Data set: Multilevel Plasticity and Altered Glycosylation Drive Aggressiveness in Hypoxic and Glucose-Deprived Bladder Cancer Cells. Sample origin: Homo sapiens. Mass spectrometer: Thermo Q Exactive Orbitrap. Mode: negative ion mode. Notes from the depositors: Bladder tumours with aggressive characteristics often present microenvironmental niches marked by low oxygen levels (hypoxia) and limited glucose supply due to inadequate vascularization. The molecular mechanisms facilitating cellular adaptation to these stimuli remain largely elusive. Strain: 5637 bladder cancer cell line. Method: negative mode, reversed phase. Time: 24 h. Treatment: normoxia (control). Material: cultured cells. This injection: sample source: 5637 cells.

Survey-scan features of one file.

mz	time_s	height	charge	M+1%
160.0259	695	2.2e5	-	-
223.9848	695	2.1e5	-	-
199.8496	695	1.5e5	-	-
197.9211	695	1.5e5	-	-
136.9848	695	1.3e5	-	-
160.0146	695	1.2e5	-	-
151.0142	695	1.1e5	-	-
114.9253	695	9.2e4	-	-
163.0255	695	7.4e4	-	-
217.8492	695	7.2e4	-	-
128.0093	695	6.6e4	-	-
173.0101	695	6.6e4	-	-
119.0242	695	6.6e4	-	-
148.0255	695	6.4e4	-	-
73.9694	695	6.2e4	-	-
123.0191	696	3.6e5	-	-
269.2493	696	2.8e5	-	-
107.0354	696	1.4e5	-	-
188.0211	696	9.9e4	-	-
226.8250	696	7.9e4	-	-
249.0794	696	7.5e4	-	-
212.9792	696	6.8e4	-	-
97.9329	696	5.2e4	-	-
123.9336	697	5.9e5	-	-
224.8561	697	3.3e5	-	-
369.8790	697	2.7e5	-	-
124.9541	697	2.0e5	-	-
161.0099	697	2.0e5	-	-
136.0144	697	1.9e5	-	-
136.0008	697	1.7e5	-	-
223.8645	697	1.6e5	-	-
371.8772	697	1.5e5	-	-
182.8742	697	1.4e5	-	-
276.9946	697	1.2e5	-	-
244.9858	697	1.1e5	-	-
180.0159	697	9.8e4	-	-
121.0147	697	9.0e4	-	-
127.9957	697	8.7e4	-	-
195.9219	697	8.3e4	-	-
175.0259	697	8.2e4	-	-
101.9822	697	7.6e4	-	-
169.0263	697	7.6e4	-	-
218.9862	697	7.0e4	-	-
161.0210	697	6.9e4	-	-
294.9828	697	6.9e4	-	-
178.9769	697	6.8e4	-	-
156.0308	697	6.6e4	-	-
157.0261	697	6.6e4	-	-
164.9801	697	6.5e4	-	-
202.0370	697	6.1e4	-	-
293.7857	697	5.9e4	-	-
146.9867	697	5.6e4	-	-
195.0696	697	4.8e4	-	-
203.0328	697	4.4e4	-	-
107.0241	699	6.5e5	-	-
105.9192	699	6.4e5	-	-
236.9796	699	6.2e5	-	-
121.0035	699	6.1e5	-	-
117.0198	699	5.4e5	-	-
149.9760	699	4.9e5	-	-
133.9988	699	4.4e5	-	-
112.9982	699	4.3e5	-	-
160.0021	699	4.1e5	-	-
100.9249	699	4.0e5	-	-
222.8561	699	3.9e5	-	-
119.0120	699	3.7e5	-	-
162.9818	699	3.2e5	-	-
132.0196	699	3.1e5	-	-
200.0213	699	2.9e5	-	-
103.9199	699	2.7e5	-	-
218.9062	699	2.7e5	-	-
176.0210	699	2.6e5	-	-
186.0166	699	2.5e5	-	-
118.9916	699	2.2e5	-	-
98.9480	699	2.1e5	-	-
168.9887	699	1.7e5	-	-
274.9767	699	1.7e5	-	-
249.9708	699	1.6e5	-	-
85.0032	699	1.6e5	-	-
158.9182	699	1.6e5	-	-
206.9886	699	1.4e5	-	-
219.9840	699	1.4e5	-	-
183.0421	699	1.3e5	-	-
202.9773	699	1.3e5	-	-
213.9639	699	1.3e5	-	-
160.9960	699	1.3e5	-	-
107.9194	699	1.2e5	-	-
101.9233	699	1.1e5	-	-
180.9889	699	1.1e5	-	-
151.0506	699	1.1e5	-	-
158.9867	699	1.0e5	-	-
115.9435	699	9.9e4	-	-
152.0094	699	9.3e4	-	-
396.1473	699	9.2e4	-	-
285.9928	699	8.6e4	-	-
184.0150	699	8.6e4	-	-
100.9451	699	8.6e4	-	-
197.0081	699	8.5e4	-	-
230.9866	699	8.4e4	-	-
137.9936	699	8.0e4	-	-
262.8292	699	8.0e4	-	-
373.0974	699	7.8e4	-	-
255.8369	699	7.7e4	-	-
168.0199	699	7.6e4	-	-
101.9221	699	7.5e4	-	-
252.9744	699	7.5e4	-	-
251.0090	699	7.3e4	-	-
179.8833	699	6.9e4	-	-
101.9468	699	6.8e4	-	-
222.0059	699	6.5e4	-	-
270.8012	699	6.5e4	-	-
154.9837	699	6.4e4	-	-
137.9826	699	5.8e4	-	-
203.8462	699	5.8e4	-	-
171.0308	699	5.4e4	-	-
209.0216	699	5.2e4	-	-
136.9985	700	5.3e5	-	-
251.0963	700	5.0e5	-	-
126.9042	700	3.9e5	-	-
85.9985	700	3.3e5	-	-
174.9820	700	3.2e5	-	-
209.0853	700	3.0e5	-	-
144.0197	700	3.0e5	-	-
236.0966	700	2.8e5	-	-
141.0200	700	2.6e5	-	-
170.0103	700	2.6e5	-	-
252.0732	700	2.5e5	-	-
131.0356	700	2.4e5	-	-
123.9728	700	2.4e5	-	-
196.0107	700	2.2e5	-	-
211.9879	700	2.0e5	-	-
258.9815	700	2.0e5	-	-
223.1011	700	1.8e5	-	-
131.9895	700	1.8e5	-	-
336.9738	700	1.7e5	-	-
186.9819	700	1.4e5	-	-
426.9690	700	1.4e5	-	-
116.0246	700	1.4e5	-	-
291.9278	700	1.3e5	-	-
208.9841	700	1.3e5	-	-
183.0307	700	1.3e5	-	-
194.0105	700	1.2e5	-	-
197.0328	700	1.2e5	-	-
110.9332	700	1.2e5	-	-
97.9303	700	1.0e5	-	-
177.0163	700	1.0e5	-	-
119.0008	700	1.0e5	-	-
176.0097	700	1.0e5	-	-
102.9225	700	9.4e4	-	-
147.9967	700	9.1e4	-	-
212.0327	700	9.0e4	-	-
394.1525	700	8.9e4	-	-
135.0192	700	8.6e4	-	-
131.0229	700	8.6e4	-	-
239.8226	700	7.8e4	-	-
291.7860	700	7.8e4	-	-
192.0313	700	7.8e4	-	-
194.0219	700	7.7e4	-	-
172.0261	700	7.3e4	-	-
155.0357	700	7.1e4	-	-
259.8137	700	7.1e4	-	-
148.9985	700	7.0e4	-	-
80.9157	700	6.8e4	-	-
131.9148	700	6.5e4	-	-
199.0373	700	5.3e4	-	-
351.1857	701	5.9e5	1	20
190.8837	701	4.6e5	-	-
192.8834	701	4.1e5	-	-
268.0513	701	2.5e5	-	-
347.9906	701	2.3e5	-	-
189.0051	701	9.2e4	-	-
215.9830	701	8.7e4	-	-
155.9236	701	8.2e4	-	-
146.0349	701	7.9e4	-	-
179.0359	701	7.3e4	-	-
261.8136	701	7.1e4	-	-
158.0102	701	7.1e4	-	-
233.0330	701	7.0e4	-	-
315.9831	701	6.3e4	-	-
238.8287	701	6.0e4	-	-
145.9636	703	2.3e5	-	-
159.0306	703	2.0e5	-	-
145.9906	703	1.9e5	-	-
118.0005	703	1.1e5	-	-
314.1687	703	9.9e4	-	-
323.1543	703	9.5e4	-	-
280.9834	703	8.6e4	-	-
191.0208	703	7.2e4	-	-
237.1170	703	7.0e4	-	-
163.0025	703	6.7e4	-	-
295.2650	704	3.4e5	-	-
118.8988	704	7.2e4	-	-
323.1694	705	9.5e4	-	-
293.1407	705	9.5e4	-	-
156.9911	705	7.0e4	-	-
333.2808	707	4.4e5	-	-
220.9625	707	2.2e5	-	-
94.9798	707	1.2e5	-	-
308.1592	707	6.8e4	-	-
251.1329	707	6.7e4	-	-
202.9515	707	6.3e4	-	-
334.9290	707	5.6e4	-	-
133.0011	707	3.9e4	-	-
187.0973	708	1.7e5	-	-
200.9546	708	1.6e5	-	-
128.9960	708	1.2e5	-	-
692.1255	708	9.2e4	-	-
337.1703	708	6.8e4	-	-
764.5027	708	6.1e4	-	-
867.5525	708	5.3e4	-	-
157.0262	708	4.9e4	-	-
555.2745	709	2.9e5	1	31
794.5502	709	2.4e5	1	78
249.1536	709	8.9e4	-	-
335.1908	709	7.2e4	-	-
134.8896	709	6.8e4	-	-
145.0514	709	6.5e4	-	-
134.8521	709	5.4e4	-	-
209.0126	710	3.4e5	-	-
125.8992	710	1.9e5	-	-
355.1969	710	8.0e4	-	-
136.8978	710	7.7e4	-	-
164.9607	710	6.4e4	-	-
153.8680	710	5.2e4	-	-
348.9445	710	4.9e4	-	-
116.9320	710	4.4e4	-	-
144.9228	712	3.0e5	-	-
157.9004	712	2.8e5	-	-
80.9737	712	1.0e5	-	-
366.9857	712	7.6e4	-	-
307.1559	713	3.7e5	-	-
180.9810	713	8.6e4	-	-
101.9327	713	5.3e4	-	-
138.8594	713	5.2e4	-	-
145.9230	713	4.7e4	-	-
125.8992	714	1.6e5	-	-
337.1853	714	1.6e5	-	-
293.1972	714	5.3e4	-	-
134.9359	714	4.4e4	-	-
1048.6955	716	3.1e5	1	66
216.8540	716	9.7e4	-	-
421.2280	717	3.4e5	1	22
533.2904	717	1.6e5	1	29
194.9967	717	1.4e5	-	-
481.2588	717	9.7e4	-	-
425.1108	717	5.8e4	-	-
531.2743	717	5.6e4	-	-
378.1578	717	5.6e4	-	-
339.3276	718	1.3e5	-	-
165.0406	718	1.2e5	-	-
223.0287	718	7.2e4	-	-
154.9649	718	6.5e4	-	-
229.9978	718	6.5e4	-	-
201.0165	718	4.7e4	-	-
215.0096	718	4.3e4	-	-
313.0793	719	8.7e4	-	-
296.1791	719	6.5e4	-	-
294.9829	719	5.8e4	-	-
200.0326	719	5.1e4	-	-
394.3780	719	4.7e4	-	-
344.9581	719	4.0e4	-	-
140.9798	721	2.3e5	-	-
321.2807	721	1.1e5	-	-
522.3241	721	9.6e4	-	-
410.1632	721	8.9e4	-	-
325.2011	721	7.8e4	-	-
495.3049	721	7.5e4	-	-
134.0352	721	4.6e4	-	-
325.0293	721	4.3e4	-	-
365.3435	722	2.9e5	1	27
367.3593	722	2.6e5	1	28
197.0042	722	1.8e5	-	-
459.3285	722	1.8e5	-	-
269.2132	722	1.3e5	-	-
116.9330	722	7.0e4	-	-
763.5723	722	5.5e4	-	-
112.0143	722	5.1e4	-	-
182.9963	722	4.0e4	-	-
393.3752	723	1.6e5	-	-
507.2743	723	1.1e5	-	-
219.0513	723	4.9e4	-	-
166.9933	725	1.0e5	-	-
158.9905	725	7.4e4	-	-
134.8989	725	6.3e4	-	-
172.1421	725	5.4e4	-	-
148.0255	725	5.1e4	-	-
156.0304	725	3.9e4	-	-
133.0513	726	7.6e4	-	-
118.0193	726	5.3e4	-	-
141.9289	726	5.2e4	-	-
112.9886	726	5.0e4	-	-
145.0863	726	4.8e4	-	-
377.2739	726	4.4e4	-	-
217.8492	726	4.1e4	-	-
180.9890	726	4.1e4	-	-
441.2541	727	3.3e5	1	23
349.2065	727	2.4e5	1	21
653.3036	727	1.6e5	-	-
117.0548	727	4.2e4	-	-
116.9327	730	6.9e4	-	-
295.2283	731	7.0e4	-	-
486.2858	731	6.0e4	-	-
371.8770	731	5.4e4	-	-
285.0087	731	4.6e4	-	-
273.0210	733	6.4e4	-	-
303.2010	734	9.5e4	-	-
225.7961	734	5.7e4	-	-
529.3065	735	8.4e4	-	-
557.2908	735	7.1e4	-	-
668.0662	735	7.1e4	-	-
806.5849	735	5.9e4	-	-
182.9967	735	5.2e4	-	-
183.0421	735	5.0e4	-	-
112.9888	735	4.9e4	-	-
339.2222	737	1.1e5	-	-
369.3022	737	1.0e5	-	-
307.1958	737	9.8e4	-	-
262.0101	737	6.2e4	-	-
850.5628	737	5.7e4	-	-
149.0099	739	8.9e4	-	-
161.0576	739	6.4e4	-	-
424.1786	739	6.2e4	-	-
495.2757	739	5.3e4	-	-
154.9649	739	4.9e4	-	-
329.2707	740	6.2e5	1	25
379.2534	740	5.8e5	1	20
567.5377	740	5.5e5	1	40
459.3285	740	3.1e5	1	47
174.0362	740	2.9e5	-	-
156.0045	740	2.3e5	-	-
319.2417	740	2.3e5	-	-
138.9700	740	1.8e5	-	-
420.3358	740	1.6e5	-	-
254.0655	740	1.5e5	-	-
589.5199	740	1.5e5	-	-
467.2614	740	1.3e5	-	-
495.3048	740	1.1e5	-	-
165.0189	740	1.0e5	-	-
128.9126	740	9.6e4	-	-
200.0617	740	9.6e4	-	-
342.0975	740	9.5e4	-	-
321.2390	740	7.3e4	-	-
147.9623	740	6.8e4	-	-
253.0761	740	5.3e4	-	-
150.0415	740	5.3e4	-	-
116.0246	740	5.2e4	-	-
162.8655	740	4.8e4	-	-
426.9688	740	4.6e4	-	-
666.0621	742	4.3e5	1	50
235.9886	742	3.3e5	-	-
351.2528	742	2.2e5	-	-
159.0419	742	1.9e5	-	-
341.2228	742	1.1e5	-	-
505.3342	742	8.7e4	-	-
134.8993	742	7.5e4	-	-
152.9857	742	6.8e4	-	-
146.9713	742	5.9e4	-	-
720.5002	742	5.3e4	-	-
493.2645	742	4.6e4	-	-
412.3445	743	2.4e5	-	-
429.3346	743	1.1e5	-	-
402.3152	743	9.6e4	-	-
134.8897	743	5.5e4	-	-
391.3593	744	6.5e4	-	-
619.2909	744	5.8e4	-	-
146.9592	744	5.6e4	-	-
146.0058	746	1.5e5	-	-
173.8286	748	7.2e4	-	-
194.8557	748	7.1e4	-	-
196.8531	748	6.7e4	-	-
84.0080	748	6.0e4	-	-
103.0027	748	5.6e4	-	-
132.9911	750	2.3e5	-	-
729.5384	750	4.6e4	-	-
571.4712	751	3.6e5	-	-
116.9332	751	8.1e4	-	-
372.9893	751	5.2e4	-	-
366.9856	751	5.1e4	-	-
554.4806	751	5.0e4	-	-
313.0795	751	4.8e4	-	-
135.0444	751	4.5e4	-	-
225.0358	752	2.5e5	-	-
571.2910	752	1.1e5	-	-
522.3239	752	1.0e5	-	-
867.5534	752	7.8e4	-	-
420.2441	752	7.7e4	-	-
788.5261	752	6.8e4	-	-
417.2118	752	6.1e4	-	-
134.0352	752	4.7e4	-	-
179.8834	752	4.5e4	-	-
483.2744	754	5.2e5	1	27
572.4841	754	4.2e5	1	46
582.5124	754	2.7e5	1	47
508.2073	754	1.5e5	2	60
380.6867	754	1.4e5	2	50
353.2166	754	1.2e5	-	-
544.4518	754	1.0e5	-	-
396.6727	754	9.1e4	-	-
521.2160	754	4.9e4	-	-
131.9896	754	3.9e4	-	-
